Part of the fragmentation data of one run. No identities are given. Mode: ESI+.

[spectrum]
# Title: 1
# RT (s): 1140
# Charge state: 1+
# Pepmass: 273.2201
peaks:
109.1008|3
133.1009|1
145.1008|2
147.1165|6
149.1319|2
159.1163|2
163.1115|2
167.1429|1
173.1319|2
189.1633|1
199.1478|3
213.1631|2
215.1790|4
217.1582|15
229.1945|2
245.2260|4
255.2100|13
273.2206|100

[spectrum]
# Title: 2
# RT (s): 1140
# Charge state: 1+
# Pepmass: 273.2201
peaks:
109.0886|3
135.1465|3
145.1646|3
147.1365|14
149.1236|6
159.1650|7
163.1618|4
167.1490|10
173.1630|10
185.1332|4
189.2045|5
199.1909|9
213.1649|7
215.2380|5
217.1655|28
231.2098|6
245.2531|24
255.2246|100

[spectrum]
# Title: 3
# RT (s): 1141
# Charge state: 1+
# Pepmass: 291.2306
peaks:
95.0850|4
109.1006|8
121.1007|4
123.1166|4
135.1164|4
137.1318|2
147.1165|13
149.1320|4
153.0902|2
163.1479|3
167.1425|4
195.1374|3
199.1478|3
235.1681|2
245.2258|12
255.2100|12
273.2207|48
291.2312|100

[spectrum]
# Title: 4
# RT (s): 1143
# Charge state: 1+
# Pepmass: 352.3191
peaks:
93.0694|13
95.0850|100
97.1007|18
107.0851|17
109.1008|71
121.1008|27
123.1165|40
128.0563|16
133.1009|12
135.1165|19
137.1322|16
141.1270|12
142.1586|38
149.1320|16
161.1320|16
317.2830|17
335.2935|41
352.3231|13

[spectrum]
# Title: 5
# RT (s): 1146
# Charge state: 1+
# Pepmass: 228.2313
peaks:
98.8818|1
102.0913|1
115.0643|1
151.1578|1
170.1313|2
175.1723|21
184.0446|1
193.1570|45
195.1481|1
200.2242|1
210.1418|15
211.1612|58
228.2282|100

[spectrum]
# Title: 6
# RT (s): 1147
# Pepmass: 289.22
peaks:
149.0827|12
163.1169|6
165.1012|7
167.1293|4
177.1062|7
191.1415|19
201.1523|4
203.1297|4
205.2032|9
215.1431|7
219.1638|9
229.1558|9
231.1244|4
233.1548|14
243.2229|25
253.2153|11
261.2929|10
271.2288|100

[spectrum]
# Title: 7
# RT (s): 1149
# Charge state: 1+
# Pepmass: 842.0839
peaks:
199.0681|2
281.3099|2
282.2983|2
339.9900|36
421.9608|2
466.8035|2
468.0693|100
486.1027|14
656.7670|2
657.6687|8
784.4071|2
807.6272|2
810.9087|1
812.1157|1
824.4999|23
825.2137|49
833.3555|2

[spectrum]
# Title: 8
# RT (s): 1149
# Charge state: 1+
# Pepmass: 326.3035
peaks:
95.0849|1
97.1007|1
109.1007|1
267.2678|1
284.2941|8
298.3093|100
326.3042|57

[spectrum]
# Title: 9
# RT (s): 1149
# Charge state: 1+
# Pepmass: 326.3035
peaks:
183.1094|3
228.2294|2
266.3206|1
270.2193|2
273.3010|1
284.3136|6
290.3059|2
291.2561|5
294.2407|1
298.3360|100
308.2732|19
309.2737|20

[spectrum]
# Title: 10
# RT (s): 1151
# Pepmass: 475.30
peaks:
109.1003|1
123.0794|1
135.0804|1
149.0596|2
251.0455|2
281.2442|1
289.0590|1
307.0712|3
307.1083|25
345.1239|9
363.1696|100
401.1859|19
419.1974|51
457.3691|2

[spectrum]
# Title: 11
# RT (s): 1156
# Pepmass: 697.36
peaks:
305.3098|3
323.3013|12
340.0585|3
591.2681|25
592.2700|3
610.5672|2
623.5013|2
628.4185|3
637.3127|17
638.4753|7
639.3228|100
652.4442|3
661.4430|2
669.4038|3
679.5571|14
680.3609|20
688.8501|9
697.3620|15

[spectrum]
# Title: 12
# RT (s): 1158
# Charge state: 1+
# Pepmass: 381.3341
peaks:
95.0850|18
97.1007|11
109.1008|46
111.0801|10
111.1164|11
121.1008|8
123.1165|30
137.1322|16
139.1114|8
140.1431|9
149.0594|13
149.1320|11
151.1477|29
163.1478|15
191.1790|19
205.1948|8
345.3145|25
363.3247|100

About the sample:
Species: Homo sapiens
MS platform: LTQ Orbitrap Velos
Method: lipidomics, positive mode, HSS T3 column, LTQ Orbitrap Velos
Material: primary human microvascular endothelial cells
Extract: MPLEx chloroform phase (lipids)
Time: 36 h
Treatment: mock infection
Study: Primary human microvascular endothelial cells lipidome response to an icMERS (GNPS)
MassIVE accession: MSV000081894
